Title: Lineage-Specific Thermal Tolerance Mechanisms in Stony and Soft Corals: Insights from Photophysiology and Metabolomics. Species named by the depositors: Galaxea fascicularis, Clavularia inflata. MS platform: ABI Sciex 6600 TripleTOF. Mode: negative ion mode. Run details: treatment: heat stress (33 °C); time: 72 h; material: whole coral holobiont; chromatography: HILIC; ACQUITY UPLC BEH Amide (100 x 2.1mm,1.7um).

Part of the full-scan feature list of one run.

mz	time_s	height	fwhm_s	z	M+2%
509.188	353	1.2e6	3	-	-
525.161	353	1.0e6	3	-	-
167.083	353	9.1e5	4	-	-
341.065	353	7.0e5	5	-	-
81.046	353	5.3e5	5	-	-
79.030	354	5.0e6	46	-	-
145.014	354	4.1e6	5	1	-
325.102	354	2.0e6	5	1	-
407.092	354	6.9e5	5	1	-
423.066	354	6.1e5	5	1	-
124.052	355	2.5e6	56	1	-
133.014	355	2.2e6	3	-	-
122.036	355	2.1e6	157	-	-
115.004	355	6.3e5	4	-	-
161.010	355	5.8e5	22	-	-
109.041	355	2.1e6	17	-	-
269.114	355	1.1e6	3	-	-
166.984	355	4.8e5	15	-	-
117.021	356	1.2e6	30	-	-
339.093	356	7.5e5	4	-	-
125.024	356	6.0e5	5	-	-
321.083	356	4.8e5	4	-	-
116.929	357	7.3e6	3	-	-
193.072	357	5.5e6	4	1	-
175.061	357	1.2e6	4	-	-
161.046	357	2.7e6	5	1	-
205.036	357	6.8e5	4	-	-
374.992	357	5.7e5	10	-	-
205.000	358	2.0e6	17	-	-
343.037	359	8.8e5	10	-	-
85.007	359	8.3e5	12	-	-
178.087	359	5.3e5	4	-	-
401.131	359	5.0e5	3	-	-
404.105	360	2.1e6	4	1	-
359.015	360	1.7e6	10	1	-
377.086	360	1.2e6	4	-	-
259.094	361	7.9e5	3	-	-
176.093	361	6.8e5	13	-	-
117.929	361	1.4e6	11	-	-
503.162	361	6.8e5	4	-	-
192.911	362	7.7e5	8	-	-
272.883	362	6.0e5	9	-	-
149.995	363	6.8e6	9	-	-
195.906	363	2.1e6	9	1	-
236.990	363	1.0e6	13	-	-
134.895	363	8.8e5	8	-	-
114.934	363	6.3e5	11	-	-
196.904	363	6.2e5	9	-	-
273.010	363	8.5e5	2	-	-
101.024	364	7.8e6	3	1	-
87.009	364	5.4e6	3	-	-
110.036	364	4.8e6	45	-	-
163.025	364	1.0e6	5	-	-
106.041	365	7.1e6	51	-	-
95.025	365	1.9e6	133	-	-
164.039	365	5.4e5	3	-	-
75.009	365	5.0e6	3	-	-
156.103	365	9.2e5	3	-	-
172.098	365	8.1e5	3	-	-
282.096	366	2.9e6	3	-	-
304.078	366	5.4e5	3	-	-
124.002	367	4.3e6	2	-	-
80.012	367	6.1e5	4	-	-
100.986	367	6.9e5	3	-	-
199.022	368	4.9e6	3	-	-
556.944	368	2.0e6	9	-	-
281.025	368	1.6e6	3	-	-
363.028	368	9.8e5	3	-	-
474.941	368	9.7e5	3	-	-
392.938	368	9.0e5	3	-	-
303.007	368	6.9e5	3	-	-
445.031	368	6.9e5	3	-	-
286.974	368	5.3e6	11	-	-
516.952	368	4.2e6	9	-	-
122.022	368	2.0e6	9	-	-
748.877	368	1.4e6	8	-	-
662.908	368	1.3e6	8	-	-
834.844	368	8.8e5	3	-	-
381.009	368	8.1e5	5	-	-
311.969	368	7.9e5	9	-	-
529.038	368	6.4e5	5	-	-
663.917	369	2.5e6	7	-	-
642.912	369	1.5e6	7	-	-
675.898	369	1.5e6	8	-	-
1063.814	369	1.1e6	7	-	-
540.913	369	1.0e6	9	-	-
162.960	369	8.5e5	4	-	-
981.810	369	8.3e5	3	-	-
632.949	369	7.5e5	7	-	-
704.919	370	7.0e6	7	-	-
91.030	370	5.6e6	5	-	-
777.898	370	2.7e6	7	-	-
881.407	370	2.6e6	5	-	-
630.932	370	2.5e6	6	-	-
863.865	370	2.3e6	6	-	-
693.440	370	2.2e6	6	2	-
396.972	370	1.9e6	8	-	-
652.439	370	1.8e6	5	-	-
852.386	370	1.7e6	7	-	-
1096.886	370	1.7e6	5	-	-
518.022	370	1.5e6	6	-	-
789.878	370	1.4e6	8	-	-
940.808	370	1.2e6	8	-	-
1116.795	370	1.1e6	7	-	-
1128.778	370	1.0e6	7	-	-
167.007	370	1.0e6	6	-	-
913.386	370	9.5e5	6	-	-
179.056	370	9.0e5	5	-	-
666.942	370	6.9e5	8	-	-
741.956	370	5.6e6	4	-	-
1056.892	370	5.4e6	5	1	-
888.922	370	5.0e6	5	-	-
586.975	370	4.9e6	5	-	-
835.940	370	4.7e6	4	2	-
373.010	370	4.6e6	7	-	-
765.917	370	4.4e6	5	-	-
933.887	370	4.1e6	5	-	-
681.460	370	3.2e6	4	2	-
642.981	370	3.2e6	6	-	-
669.480	370	3.1e6	3	-	-
1048.962	370	3.1e6	5	-	-
103.015	370	3.0e6	34	-	-
455.014	370	2.9e6	5	-	-
610.936	370	2.9e6	7	-	-
763.463	370	2.8e6	5	2	-
876.941	370	2.7e6	5	-	-
683.914	370	2.7e6	7	-	-
1104.815	370	2.4e6	6	-	-
754.438	370	2.4e6	4	-	-
845.466	370	2.4e6	3	2	-
986.870	370	2.4e6	6	-	-
823.959	370	2.2e6	5	-	-
736.896	370	2.2e6	5	-	-
965.866	370	2.2e6	4	-	-
904.867	370	2.1e6	6	-	-
537.017	370	2.0e6	5	-	-
724.983	370	1.9e6	6	-	-
770.977	370	1.9e6	3	-	-
1006.866	370	1.9e6	5	-	-
957.847	370	1.8e6	7	-	-
673.028	370	1.8e6	5	-	-
922.409	370	1.8e6	4	2	-
1121.855	370	1.8e6	5	-	-
660.455	370	1.7e6	5	-	-
934.390	370	1.7e6	5	-	-
975.391	370	1.6e6	5	2	-
648.474	370	1.6e6	5	-	-
901.405	370	1.6e6	5	-	-
1014.882	370	1.5e6	7	-	-
860.403	370	1.4e6	6	-	-
1018.850	370	1.4e6	5	-	-
963.410	370	1.4e6	3	-	-
577.950	370	1.4e6	6	-	-
1150.876	370	1.3e6	3	-	-
288.008	370	1.3e6	6	-	-
545.973	370	1.3e6	4	-	-
1071.826	370	1.3e6	5	-	-
1133.837	370	1.2e6	5	-	-
806.987	370	1.2e6	6	-	-
1145.816	370	1.2e6	5	-	-
1157.798	370	1.2e6	6	-	-
969.830	370	1.2e6	7	-	-
811.385	370	1.1e6	6	2	-
557.978	370	1.0e6	6	-	-
534.017	370	9.1e5	4	-	-
717.006	370	8.9e5	8	-	-
714.953	370	8.4e5	5	-	-
999.350	370	8.3e5	5	-	-
106.986	370	7.9e5	7	-	-
611.437	370	7.3e5	4	-	-
733.940	371	9.6e6	5	1	-
950.928	371	9.6e6	5	1	11
668.978	371	9.4e6	4	-	-
774.942	371	9.3e6	4	1	-
815.943	371	8.8e6	4	1	-
627.976	371	8.1e6	5	1	-
1008.969	371	7.9e6	5	1	-
884.956	371	7.8e6	5	1	-
860.995	371	7.7e6	5	1	-
803.961	371	7.5e6	4	1	-
692.939	371	7.4e6	5	1	-
639.955	371	7.4e6	5	2	-
700.954	371	7.3e6	4	1	-
794.938	371	7.2e6	4	-	-
827.923	371	7.2e6	4	1	-
659.953	371	7.1e6	5	-	-
753.937	371	7.1e6	5	-	-
974.889	371	7.1e6	5	1	-
839.904	371	6.8e6	4	1	-
709.979	371	6.8e6	5	2	-
802.953	371	6.7e6	7	-	-
712.935	371	6.7e6	5	-	-
1032.931	371	6.7e6	4	1	-
720.950	371	6.4e6	7	-	-
892.886	371	6.3e6	5	1	-
856.945	371	6.1e6	4	-	-
966.959	371	6.1e6	5	1	-
127.997	371	5.8e6	7	-	-
647.973	371	5.8e6	4	-	-
806.919	371	5.5e6	4	-	-
